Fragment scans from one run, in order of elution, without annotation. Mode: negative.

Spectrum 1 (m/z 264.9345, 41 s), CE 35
strong (>30%): 124.007 219.027
medium (5-30%): 79.957 131.013 133.017 218.031
weak (<5%): 78.959 87.006 96.969 145.062 221.032

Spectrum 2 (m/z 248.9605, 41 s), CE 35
strong (>30%): 124.007
medium (5-30%): 79.957 175.020 203.015 221.026
weak (<5%): 145.062 157.010 174.024 202.019 231.048

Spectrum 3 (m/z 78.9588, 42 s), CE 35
strong (>30%): 78.959
medium (5-30%): 62.964
weak (<5%): 51.200 54.268

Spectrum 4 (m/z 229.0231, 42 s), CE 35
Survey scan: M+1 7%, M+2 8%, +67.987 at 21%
strong (>30%): 78.959 96.969 124.007
medium (5-30%): 79.957 145.061 168.043
weak (<5%): 138.980 169.047

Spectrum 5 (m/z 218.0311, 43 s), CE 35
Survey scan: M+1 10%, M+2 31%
strong (>30%): 218.031
medium (5-30%): 86.010 87.006 200.035
weak (<5%): 78.959 130.017 131.013 156.045 168.043 170.024 172.031 173.028 200.020

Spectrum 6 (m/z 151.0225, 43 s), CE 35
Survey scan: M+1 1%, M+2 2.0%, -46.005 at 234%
strong (>30%): 105.017
weak (<5%): 89.024 104.021

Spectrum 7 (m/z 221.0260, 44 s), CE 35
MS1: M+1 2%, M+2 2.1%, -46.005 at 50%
strong (>30%): 124.007 175.020
medium (5-30%): 78.959 79.957 122.966 202.932
weak (<5%): 96.960 158.925 174.024 193.031

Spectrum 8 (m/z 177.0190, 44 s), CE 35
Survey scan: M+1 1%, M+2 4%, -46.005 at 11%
strong (>30%): 78.959 131.013
medium (5-30%): 101.005 158.925
weak (<5%): 55.900 76.965 88.990 105.932 128.153

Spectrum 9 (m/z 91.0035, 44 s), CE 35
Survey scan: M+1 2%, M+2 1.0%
strong (>30%): 52.917 70.007 72.993 73.979

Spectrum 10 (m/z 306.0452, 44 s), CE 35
strong (>30%): 124.007 131.013 174.024 175.020 288.034
medium (5-30%): 78.959 115.020 126.003 130.017 244.027 262.038 306.044
weak (<5%): 79.957 81.953 85.010 87.008 96.969 113.024 114.024 126.011 129.020 145.062 157.031 174.045 175.041 218.031 270.038 289.031

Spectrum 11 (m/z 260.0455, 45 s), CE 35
strong (>30%): 78.959 96.969 128.035 129.021 130.017
medium (5-30%): 80.974 128.024 131.013 216.038 217.034 242.034 242.046 260.045
weak (<5%): 111.009 113.035 124.007 138.980 141.066 154.031 198.039 218.031

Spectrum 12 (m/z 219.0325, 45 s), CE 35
strong (>30%): 78.959 87.006 173.027
medium (5-30%): 101.005 121.969 131.013 164.984 174.024 201.017
weak (<5%): 57.068 71.014 113.024 139.154 155.846 169.046 175.049 201.038

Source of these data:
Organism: Homo sapiens
MS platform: Thermo Fusion Tribrid Orbitrap
Clinical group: non-IBD control
Material: colon biopsy
Treatment: none (non-IBD control)
This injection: sample source: Biopsy; chromatography: Reversed phase; ACQUITY UPLC CSH C18 (100 x 1 mm, 1.7 um); factor: Control
Project: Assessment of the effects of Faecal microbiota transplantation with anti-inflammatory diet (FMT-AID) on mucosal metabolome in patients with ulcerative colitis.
